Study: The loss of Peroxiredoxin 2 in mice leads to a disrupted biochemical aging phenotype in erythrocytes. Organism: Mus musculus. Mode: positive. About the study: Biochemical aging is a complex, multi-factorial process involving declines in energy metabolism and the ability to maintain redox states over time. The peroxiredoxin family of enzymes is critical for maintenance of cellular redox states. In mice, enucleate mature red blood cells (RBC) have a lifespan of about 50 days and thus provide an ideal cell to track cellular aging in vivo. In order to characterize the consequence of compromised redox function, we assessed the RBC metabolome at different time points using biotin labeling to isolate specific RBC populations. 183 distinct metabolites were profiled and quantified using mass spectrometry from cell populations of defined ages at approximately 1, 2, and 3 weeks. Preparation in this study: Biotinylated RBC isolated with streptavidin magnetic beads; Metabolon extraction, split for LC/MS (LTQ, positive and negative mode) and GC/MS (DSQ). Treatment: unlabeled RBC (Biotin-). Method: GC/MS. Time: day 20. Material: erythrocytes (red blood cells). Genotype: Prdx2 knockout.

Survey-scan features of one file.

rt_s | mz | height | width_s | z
660 | 59.1 | 1.3e5 | 1 | -
660 | 187.4 | 1.2e5 | 2 | -
660 | 209.1 | 1.1e5 | 3 | -
661 | 76.0 | 6.5e4 | 3 | -
663 | 74.0 | 7.7e4 | 2 | -
663 | 205.7 | 7.4e4 | 2 | -
663 | 145.5 | 7.1e4 | 1 | -
663 | 221.2 | 8.4e4 | 1 | -
663 | 189.2 | 8.3e4 | 1 | -
663 | 191.2 | 1.7e5 | 2 | 1
663 | 148.1 | 8.7e4 | 5 | -
663 | 146.3 | 7.4e4 | 2 | -
664 | 206.0 | 7.1e4 | 3 | -
665 | 281.1 | 1.4e5 | 2 | 1
667 | 217.2 | 2.0e5 | 2 | -
667 | 206.6 | 1.4e5 | 1 | -
669 | 146.6 | 1.2e5 | 2 | -
670 | 209.2 | 9.3e4 | 3 | -
670 | 72.5 | 1.7e5 | 2 | -
671 | 96.0 | 7.7e4 | 5 | -
671 | 74.1 | 8.0e4 | 2 | -
671 | 148.3 | 8.2e4 | 4 | -
673 | 96.2 | 7.4e4 | 1 | -
674 | 191.0 | 1.2e5 | 2 | -
675 | 133.1 | 1.3e5 | 2 | 1
675 | 221.2 | 7.4e4 | 1 | -
675 | 217.3 | 7.0e4 | 1 | -
675 | 321.2 | 6.4e4 | 1 | -
676 | 189.2 | 8.7e4 | 2 | -
676 | 131.1 | 6.4e4 | 3 | -
678 | 96.0 | 1.2e5 | 1 | -
678 | 281.3 | 1.1e5 | 3 | -
678 | 86.1 | 7.6e4 | 2 | -
680 | 144.3 | 9.9e4 | 2 | -
681 | 206.3 | 7.8e4 | 1 | -
681 | 116.0 | 2.5e5 | 2 | -
681 | 299.1 | 1.8e5 | 2 | -
681 | 67.0 | 7.2e4 | 1 | -
681 | 93.1 | 6.6e4 | 3 | -
681 | 187.1 | 6.4e4 | 1 | -
681 | 69.1 | 3.2e5 | 1 | -
681 | 72.1 | 2.7e5 | 1 | -
681 | 130.0 | 2.2e5 | 1 | -
681 | 285.4 | 1.9e5 | 1 | -
681 | 146.2 | 1.4e5 | 1 | -
681 | 201.2 | 1.3e5 | 1 | -
681 | 115.0 | 1.3e5 | 1 | -
681 | 97.1 | 1.2e5 | 2 | -
681 | 71.1 | 1.1e5 | 1 | -
681 | 56.0 | 1.1e5 | 1 | -
681 | 269.4 | 1.1e5 | 1 | -
681 | 98.2 | 1.0e5 | 1 | -
681 | 54.6 | 9.7e4 | 2 | -
681 | 58.9 | 9.3e4 | 2 | -
681 | 61.0 | 8.7e4 | 2 | -
681 | 104.9 | 6.6e4 | 2 | -
682 | 57.1 | 2.7e5 | 1 | -
682 | 312.4 | 2.4e5 | 1 | -
682 | 133.1 | 1.8e5 | 1 | -
682 | 70.1 | 1.1e5 | 2 | -
682 | 96.0 | 1.1e5 | 1 | -
682 | 143.3 | 8.0e4 | 2 | -
682 | 159.1 | 7.5e4 | 2 | -
682 | 81.2 | 6.4e4 | 1 | -
682 | 83.2 | 8.2e4 | 2 | -
683 | 191.2 | 9.7e4 | 1 | 1
683 | 148.1 | 8.0e4 | 4 | -
683 | 133.3 | 6.5e4 | 3 | -
684 | 217.2 | 9.6e4 | 1 | -
684 | 204.2 | 1.9e5 | 1 | -
685 | 193.1 | 7.4e4 | 3 | 1
687 | 132.6 | 6.7e4 | 2 | -
687 | 281.2 | 1.4e5 | 4 | -
687 | 267.1 | 8.2e4 | 1 | -
687 | 72.6 | 1.5e5 | 3 | -
688 | 206.2 | 6.5e4 | 2 | -
688 | 69.1 | 7.8e4 | 2 | -
690 | 190.8 | 8.1e4 | 2 | -
691 | 96.0 | 9.9e4 | 4 | -
691 | 93.0 | 6.8e4 | 2 | -
692 | 75.2 | 2.0e5 | 3 | -
692 | 221.2 | 9.2e4 | 2 | -
692 | 318.2 | 3.0e5 | 1 | -
692 | 306.2 | 2.9e5 | 1 | 1
692 | 191.2 | 2.7e5 | 1 | -
692 | 204.2 | 2.6e5 | 1 | 1
692 | 319.3 | 1.4e5 | 1 | -
692 | 133.3 | 1.2e5 | 1 | -
692 | 217.9 | 1.0e5 | 2 | -
692 | 265.2 | 9.8e4 | 1 | -
692 | 320.2 | 9.5e4 | 1 | 1
692 | 216.0 | 9.0e4 | 2 | -
692 | 304.1 | 8.2e4 | 1 | -
692 | 190.2 | 7.1e4 | 1 | -
693 | 206.6 | 2.6e5 | 2 | -
693 | 72.3 | 2.4e5 | 2 | -
693 | 132.9 | 1.2e5 | 1 | -
693 | 264.9 | 9.2e4 | 2 | -
693 | 102.9 | 7.7e4 | 2 | -
693 | 209.1 | 1.0e5 | 1 | 1
694 | 319.2 | 2.3e5 | 1 | -
694 | 74.1 | 1.7e5 | 1 | -
694 | 188.8 | 1.2e5 | 2 | -
694 | 192.2 | 1.0e5 | 1 | -
694 | 190.4 | 1.0e5 | 1 | -
694 | 187.9 | 7.6e4 | 1 | -
695 | 189.3 | 1.9e5 | 1 | -
695 | 221.2 | 1.9e5 | 1 | 1
695 | 217.3 | 1.8e5 | 1 | 1
695 | 298.9 | 9.4e4 | 2 | -
695 | 129.2 | 8.1e4 | 1 | -
695 | 263.2 | 7.2e4 | 2 | 1
695 | 203.3 | 1.1e5 | 2 | -
695 | 96.4 | 6.7e4 | 1 | -
697 | 132.7 | 2.1e5 | 2 | -
697 | 105.0 | 3.2e5 | 1 | -
697 | 71.1 | 3.0e5 | 1 | -
697 | 104.0 | 2.7e5 | 1 | -
697 | 90.0 | 2.7e5 | 1 | -
697 | 119.2 | 2.6e5 | 1 | 1
697 | 78.0 | 2.5e5 | 1 | -
697 | 77.0 | 2.0e5 | 1 | -
697 | 89.2 | 1.8e5 | 1 | -
697 | 65.1 | 1.6e5 | 1 | -
697 | 69.2 | 1.6e5 | 2 | -
697 | 79.2 | 1.4e5 | 1 | -
697 | 70.2 | 1.4e5 | 2 | -
697 | 103.1 | 1.3e5 | 1 | -
697 | 134.2 | 1.2e5 | 1 | -
697 | 56.2 | 1.2e5 | 1 | -
697 | 106.2 | 1.2e5 | 1 | -
697 | 84.9 | 1.2e5 | 2 | -
697 | 117.0 | 1.1e5 | 2 | -
697 | 83.1 | 8.2e4 | 1 | -
697 | 118.3 | 6.9e4 | 2 | -
697 | 68.7 | 1.3e5 | 2 | -
697 | 146.4 | 1.1e5 | 2 | -
697 | 72.3 | 1.1e5 | 4 | -
697 | 97.0 | 9.2e4 | 2 | -
697 | 232.2 | 8.5e4 | 1 | -
697 | 85.2 | 8.0e4 | 1 | -
697 | 78.5 | 6.7e4 | 1 | -
698 | 217.1 | 9.9e4 | 2 | 1
699 | 206.5 | 1.2e5 | 2 | -
699 | 146.8 | 1.5e5 | 1 | -
699 | 93.1 | 6.7e4 | 2 | -
701 | 299.3 | 1.5e5 | 2 | -
702 | 145.1 | 7.8e4 | 2 | -
703 | 74.0 | 8.4e4 | 3 | -
704 | 191.1 | 1.0e5 | 2 | -
704 | 72.4 | 9.8e4 | 3 | -
704 | 145.9 | 6.9e4 | 2 | -
705 | 96.2 | 7.5e4 | 1 | -
705 | 132.1 | 6.9e4 | 1 | -
707 | 133.0 | 1.6e5 | 1 | -
707 | 72.6 | 1.1e5 | 2 | -
708 | 299.2 | 2.2e5 | 2 | -
708 | 76.7 | 9.8e4 | 2 | -
708 | 74.2 | 1.0e5 | 1 | -
709 | 205.0 | 6.5e4 | 2 | -
709 | 281.1 | 9.9e4 | 2 | -
709 | 75.2 | 3.2e5 | 3 | -
709 | 206.7 | 2.0e5 | 3 | -
709 | 327.3 | 8.1e4 | 2 | -
710 | 69.1 | 6.4e4 | 2 | -
710 | 95.7 | 7.0e4 | 2 | -
711 | 205.6 | 8.6e4 | 2 | -
711 | 96.2 | 7.2e4 | 1 | -
713 | 55.2 | 6.9e4 | 2 | -
713 | 146.2 | 8.5e4 | 2 | -
713 | 93.1 | 7.9e4 | 4 | -
715 | 298.7 | 2.6e5 | 2 | -
715 | 368.8 | 1.6e5 | 2 | -
715 | 193.2 | 1.3e5 | 1 | -
715 | 206.4 | 1.0e5 | 5 | -
715 | 285.1 | 1.0e5 | 1 | -
715 | 385.2 | 7.8e4 | 1 | -
715 | 341.0 | 7.8e4 | 2 | 1
715 | 145.1 | 7.0e4 | 2 | -
716 | 133.1 | 2.3e5 | 1 | 1
716 | 314.1 | 2.1e5 | 1 | -
716 | 369.2 | 1.8e5 | 1 | -
716 | 227.1 | 1.7e5 | 1 | -
716 | 226.3 | 1.7e5 | 1 | -
716 | 253.2 | 1.7e5 | 1 | -
716 | 225.2 | 1.5e5 | 1 | -
716 | 209.1 | 1.2e5 | 2 | -
716 | 55.0 | 1.2e5 | 2 | -
716 | 283.0 | 1.1e5 | 1 | 1
716 | 243.0 | 1.1e5 | 1 | -
716 | 210.5 | 1.1e5 | 1 | -
716 | 131.0 | 9.7e4 | 1 | -
716 | 280.8 | 9.5e4 | 4 | -
716 | 341.3 | 8.7e4 | 2 | 1
716 | 195.1 | 7.9e4 | 1 | -
716 | 268.1 | 7.8e4 | 1 | -
716 | 281.7 | 7.8e4 | 1 | -
716 | 370.2 | 7.8e4 | 1 | -
716 | 209.8 | 7.6e4 | 1 | -
716 | 96.0 | 7.5e4 | 3 | -
716 | 128.9 | 7.4e4 | 1 | -
716 | 269.0 | 6.8e4 | 2 | -
716 | 149.1 | 6.7e4 | 2 | -
716 | 77.1 | 1.5e5 | 1 | -
716 | 135.1 | 9.0e4 | 2 | -
716 | 146.0 | 8.9e4 | 2 | -
716 | 69.2 | 6.6e4 | 1 | -
717 | 57.1 | 6.9e4 | 1 | -
717 | 56.1 | 7.1e4 | 2 | -
719 | 193.1 | 6.5e4 | 2 | -
720 | 146.3 | 9.7e4 | 3 | -
720 | 281.2 | 1.1e5 | 4 | -
720 | 216.9 | 1.0e5 | 1 | -
721 | 315.2 | 3.0e5 | 1 | 1
721 | 217.2 | 1.4e5 | 2 | -
721 | 298.2 | 1.0e5 | 1 | -
721 | 132.8 | 9.6e4 | 2 | -
721 | 341.1 | 9.1e4 | 2 | -
721 | 244.1 | 8.0e4 | 2 | -
721 | 204.2 | 8.0e4 | 2 | -
721 | 149.1 | 7.5e4 | 3 | -
721 | 305.3 | 6.8e4 | 1 | -
721 | 227.1 | 3.2e5 | 1 | 1
721 | 211.1 | 2.7e5 | 1 | 1
721 | 191.2 | 2.3e5 | 1 | 1
721 | 342.3 | 2.3e5 | 2 | -
721 | 133.2 | 1.7e5 | 1 | -
721 | 243.1 | 1.4e5 | 1 | -
721 | 148.1 | 1.3e5 | 1 | -
721 | 271.1 | 9.8e4 | 1 | -
721 | 255.2 | 9.5e4 | 1 | -
721 | 206.3 | 9.4e4 | 2 | -
721 | 343.3 | 9.4e4 | 1 | -
721 | 242.2 | 7.6e4 | 1 | -
721 | 297.2 | 7.5e4 | 2 | -
721 | 369.1 | 7.4e4 | 1 | -
721 | 398.2 | 7.4e4 | 1 | -
721 | 239.2 | 6.8e4 | 2 | 1
722 | 337.2 | 1.3e5 | 1 | -
722 | 150.2 | 7.9e4 | 1 | -
722 | 135.1 | 7.7e4 | 1 | -
723 | 79.1 | 1.1e5 | 1 | -
723 | 148.3 | 9.2e4 | 1 | -
723 | 68.5 | 7.8e4 | 4 | -
723 | 103.0 | 9.4e4 | 1 | -
723 | 202.1 | 7.8e4 | 2 | -
723 | 116.0 | 6.8e4 | 4 | -
723 | 95.1 | 2.0e5 | 1 | -
723 | 81.0 | 1.5e5 | 2 | -
723 | 96.1 | 1.4e5 | 4 | -
723 | 97.0 | 1.3e5 | 2 | -
723 | 98.1 | 1.2e5 | 1 | -
723 | 116.3 | 1.2e5 | 2 | -
723 | 70.1 | 8.9e4 | 1 | -
723 | 128.3 | 8.9e4 | 1 | -
723 | 93.0 | 8.8e4 | 5 | -
723 | 110.1 | 8.8e4 | 2 | -
723 | 122.8 | 8.6e4 | 1 | -
723 | 223.4 | 7.2e4 | 2 | -
723 | 143.0 | 7.2e4 | 2 | -
723 | 121.2 | 6.7e4 | 2 | -
723 | 337.8 | 6.4e4 | 2 | -
724 | 74.2 | 3.0e5 | 1 | -
724 | 145.2 | 2.2e5 | 1 | -
724 | 67.1 | 2.0e5 | 2 | -
724 | 69.1 | 1.9e5 | 1 | -
724 | 132.1 | 1.5e5 | 1 | -
724 | 133.1 | 1.4e5 | 1 | -
724 | 57.1 | 1.4e5 | 1 | -
724 | 84.2 | 1.4e5 | 2 | -
724 | 83.1 | 1.3e5 | 2 | -
724 | 56.1 | 1.2e5 | 2 | -
724 | 130.1 | 1.0e5 | 1 | -
724 | 68.1 | 1.0e5 | 2 | -
724 | 54.2 | 9.6e4 | 1 | -
724 | 82.1 | 9.6e4 | 3 | -
724 | 94.0 | 8.9e4 | 1 | -
724 | 109.0 | 8.1e4 | 1 | -
724 | 131.1 | 1.1e5 | 2 | -
724 | 217.2 | 1.0e5 | 2 | -
724 | 148.0 | 9.6e4 | 2 | -
724 | 134.4 | 7.1e4 | 2 | -
724 | 216.8 | 9.9e4 | 2 | -
726 | 281.2 | 1.0e5 | 3 | -
726 | 217.3 | 9.6e4 | 1 | -
726 | 146.1 | 8.3e4 | 2 | -
726 | 132.8 | 9.2e4 | 1 | -
726 | 193.2 | 7.2e4 | 1 | -
727 | 191.2 | 9.4e4 | 4 | -
729 | 314.4 | 1.0e5 | 1 | -
729 | 313.3 | 7.2e4 | 2 | -
729 | 204.3 | 7.0e4 | 1 | -
729 | 74.0 | 3.2e5 | 2 | -
729 | 340.9 | 3.0e5 | 1 | -
729 | 57.1 | 2.8e5 | 1 | -
729 | 315.1 | 2.3e5 | 2 | 1
729 | 69.1 | 2.1e5 | 1 | -
729 | 133.1 | 2.1e5 | 2 | -
729 | 130.1 | 1.5e5 | 1 | -
729 | 143.2 | 1.2e5 | 1 | -
729 | 76.0 | 1.2e5 | 2 | -
729 | 217.1 | 1.2e5 | 3 | -
729 | 209.2 | 9.9e4 | 2 | -
729 | 230.2 | 9.4e4 | 1 | -
729 | 201.3 | 9.2e4 | 1 | -
729 | 185.2 | 8.5e4 | 1 | -
729 | 134.1 | 8.0e4 | 2 | -
729 | 59.1 | 8.0e4 | 2 | -
729 | 84.2 | 8.0e4 | 1 | -
729 | 297.4 | 6.9e4 | 1 | -
729 | 159.2 | 6.7e4 | 1 | -
729 | 149.2 | 6.5e4 | 2 | -
729 | 96.1 | 6.5e4 | 3 | -
729 | 215.3 | 6.5e4 | 2 | -
729 | 67.1 | 6.4e4 | 2 | -
729 | 131.1 | 3.2e5 | 1 | -
729 | 299.2 | 3.2e5 | 2 | 1
729 | 116.1 | 2.4e5 | 1 | -
729 | 144.4 | 1.5e5 | 2 | -
729 | 71.1 | 1.4e5 | 1 | -
729 | 56.2 | 1.3e5 | 1 | -
729 | 95.1 | 1.1e5 | 1 | -
729 | 81.1 | 9.7e4 | 2 | -
729 | 340.3 | 9.5e4 | 2 | -
729 | 83.1 | 8.7e4 | 1 | -
729 | 61.0 | 7.7e4 | 1 | -
729 | 70.1 | 7.5e4 | 2 | -
729 | 79.2 | 6.5e4 | 1 | -
730 | 168.9 | 6.5e4 | 2 | -
731 | 205.4 | 7.6e4 | 4 | -
731 | 144.2 | 3.1e5 | 1 | -
731 | 174.2 | 2.4e5 | 1 | -
731 | 86.0 | 1.1e5 | 1 | -
731 | 100.0 | 9.9e4 | 1 | -
731 | 172.1 | 9.4e4 | 1 | -
731 | 146.2 | 9.1e4 | 2 | -
731 | 160.2 | 8.4e4 | 1 | -
731 | 157.3 | 6.6e4 | 1 | -
732 | 116.1 | 2.5e5 | 1 | -
732 | 156.2 | 1.8e5 | 1 | -
732 | 170.2 | 1.1e5 | 1 | -
732 | 143.3 | 7.1e4 | 1 | -
733 | 387.3 | 6.8e4 | 1 | -
733 | 299.2 | 2.3e5 | 2 | -
734 | 204.2 | 1.5e5 | 1 | -
734 | 129.0 | 1.1e5 | 1 | -
734 | 300.2 | 8.2e4 | 1 | -
734 | 191.2 | 1.0e5 | 5 | -
734 | 132.9 | 8.5e4 | 2 | -
734 | 145.0 | 6.9e4 | 4 | -
735 | 148.1 | 1.1e5 | 1 | -
735 | 217.3 | 8.4e4 | 2 | -
735 | 95.4 | 6.9e4 | 2 | -
736 | 96.0 | 8.0e4 | 1 | -
737 | 209.2 | 8.5e4 | 1 | -
737 | 298.6 | 7.2e4 | 1 | -
738 | 72.4 | 1.1e5 | 3 | -
738 | 96.2 | 9.8e4 | 1 | -
739 | 315.4 | 8.5e4 | 3 | -
739 | 91.1 | 6.9e4 | 2 | -
739 | 191.1 | 1.1e5 | 3 | -
740 | 217.2 | 7.4e4 | 2 | -
741 | 204.1 | 1.9e5 | 1 | -
742 | 205.1 | 8.6e4 | 1 | -
742 | 206.2 | 7.3e4 | 3 | -
742 | 76.2 | 6.8e4 | 1 | -
742 | 95.1 | 7.4e4 | 5 | -
742 | 221.2 | 6.9e4 | 2 | -
743 | 341.2 | 8.3e4 | 2 | -
744 | 96.1 | 8.7e4 | 3 | -
744 | 101.1 | 8.6e4 | 1 | -
744 | 129.2 | 8.1e4 | 3 | -
744 | 130.8 | 1.1e5 | 1 | -
744 | 104.1 | 2.2e5 | 1 | -
744 | 78.0 | 1.6e5 | 1 | -
744 | 117.1 | 1.5e5 | 1 | -
744 | 70.3 | 1.4e5 | 2 | -
744 | 90.2 | 1.0e5 | 2 | -
744 | 105.9 | 1.0e5 | 2 | -
744 | 56.3 | 9.5e4 | 2 | -
744 | 131.2 | 7.4e4 | 2 | -
744 | 300.8 | 7.0e4 | 2 | -
744 | 67.2 | 6.6e4 | 2 | -
745 | 55.1 | 3.2e5 | 1 | -
745 | 132.9 | 3.1e5 | 2 | 1
745 | 105.2 | 3.0e5 | 2 | -
745 | 71.1 | 2.9e5 | 1 | -
745 | 69.1 | 1.8e5 | 1 | -
745 | 77.1 | 1.6e5 | 2 | -
745 | 119.2 | 1.5e5 | 1 | -
745 | 134.2 | 1.5e5 | 2 | -
745 | 79.1 | 1.4e5 | 1 | -
745 | 65.0 | 1.0e5 | 1 | -
745 | 103.1 | 9.7e4 | 1 | -
745 | 85.2 | 9.5e4 | 1 | -
745 | 89.6 | 9.1e4 | 2 | -
745 | 118.1 | 7.3e4 | 1 | -
745 | 83.1 | 6.5e4 | 1 | -
745 | 72.1 | 8.5e4 | 2 | -
745 | 298.9 | 7.6e4 | 2 | -
